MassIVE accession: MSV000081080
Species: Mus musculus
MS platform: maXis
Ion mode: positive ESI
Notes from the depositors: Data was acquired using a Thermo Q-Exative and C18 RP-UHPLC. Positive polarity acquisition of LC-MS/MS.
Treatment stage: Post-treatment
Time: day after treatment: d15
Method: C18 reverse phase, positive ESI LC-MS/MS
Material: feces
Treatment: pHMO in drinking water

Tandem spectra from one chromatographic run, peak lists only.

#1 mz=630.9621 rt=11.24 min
mass,rel. int.
108.0991,28
221.1602,27
226.9650,35
397.2719,26
406.2697,23
453.2175,23
460.8206,23
460.9999,26
514.2844,27
562.9055,23
565.2048,26
583.6966,23
591.4116,29
630.9592,100

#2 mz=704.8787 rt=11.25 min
mass,rel. int.
117.0983,40
380.2708,54
389.2751,62
409.2943,80
438.3182,100
438.8192,51
447.3234,76
467.3405,89
496.3618,58
505.3696,53
525.3828,41
563.4128,41
621.4579,74
679.5076,67

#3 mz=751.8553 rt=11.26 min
mass,rel. int.
366.2499,8
409.2924,7
424.3018,11
453.3220,7
496.3605,8
569.4142,7
706.1924,100
706.5298,85
706.8626,66
706.9474,8
707.1995,32
707.5277,11
707.8683,8
750.2245,7

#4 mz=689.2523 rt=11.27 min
mass,rel. int.
87.0466,9
108.0929,16
133.0947,15
178.9801,10
342.7541,9
389.2776,9
396.2690,15
476.3344,15
511.3535,15
666.8425,9
686.8405,72
687.1782,100
687.5139,46
689.2542,94

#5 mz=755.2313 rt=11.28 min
mass,rel. int.
99.0861,1
419.2856,2
482.3425,1
496.3617,1
525.3825,1
563.4035,1
706.1943,5
706.5295,10
706.8661,14
707.2004,4
707.5356,2
707.8621,1
735.8834,1
755.2320,100

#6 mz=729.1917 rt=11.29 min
mass,rel. int.
705.8531,6
706.1953,77
706.5305,100
706.7356,8
706.8658,47
706.9660,5
707.1978,33
707.5235,12
707.8590,6
725.5405,9
725.8865,5
726.2183,6
726.5510,5
727.2052,6

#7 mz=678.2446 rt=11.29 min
mass,rel. int.
352.7637,14
359.8070,15
427.1829,22
439.2899,13
450.9897,16
480.0073,13
482.3422,15
483.3451,18
526.8804,19
533.8753,26
591.9290,17
664.5037,13
675.2214,14
678.2465,100

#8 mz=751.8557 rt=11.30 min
mass,rel. int.
361.2432,9
389.2798,8
424.3015,9
453.3232,15
453.8234,12
460.3244,9
482.3467,9
651.4685,8
706.1938,85
706.5300,100
706.8627,78
707.2001,38
749.8810,8
750.2262,9

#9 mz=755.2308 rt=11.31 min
mass,rel. int.
424.2982,2
438.3165,2
460.3300,2
482.3406,2
482.8435,1
511.3718,1
621.4641,2
706.1948,7
706.5293,8
706.8638,8
707.1968,6
707.5330,2
707.8727,1
755.2310,100

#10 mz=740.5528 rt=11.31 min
mass,rel. int.
157.1349,3
402.2820,3
409.7950,3
433.3047,4
438.3251,3
460.3279,3
467.3393,6
713.5461,3
720.8677,6
721.1976,13
721.5377,4
721.8605,3
737.0265,5
740.5541,100

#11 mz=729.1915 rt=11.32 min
mass,rel. int.
706.1952,94
706.5290,100
706.8624,61
707.1944,36
707.4294,6
707.5226,13
713.8558,6
725.5430,19
725.7840,7
725.8698,21
726.0334,6
726.2098,35
726.5374,13
726.7041,6

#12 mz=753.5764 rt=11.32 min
mass,rel. int.
172.1210,11
366.2523,12
380.2658,12
453.3258,16
482.3452,16
489.3507,15
511.3594,10
540.3932,9
598.4288,11
706.1940,100
706.5270,77
706.8621,69
707.1993,35
737.5480,12
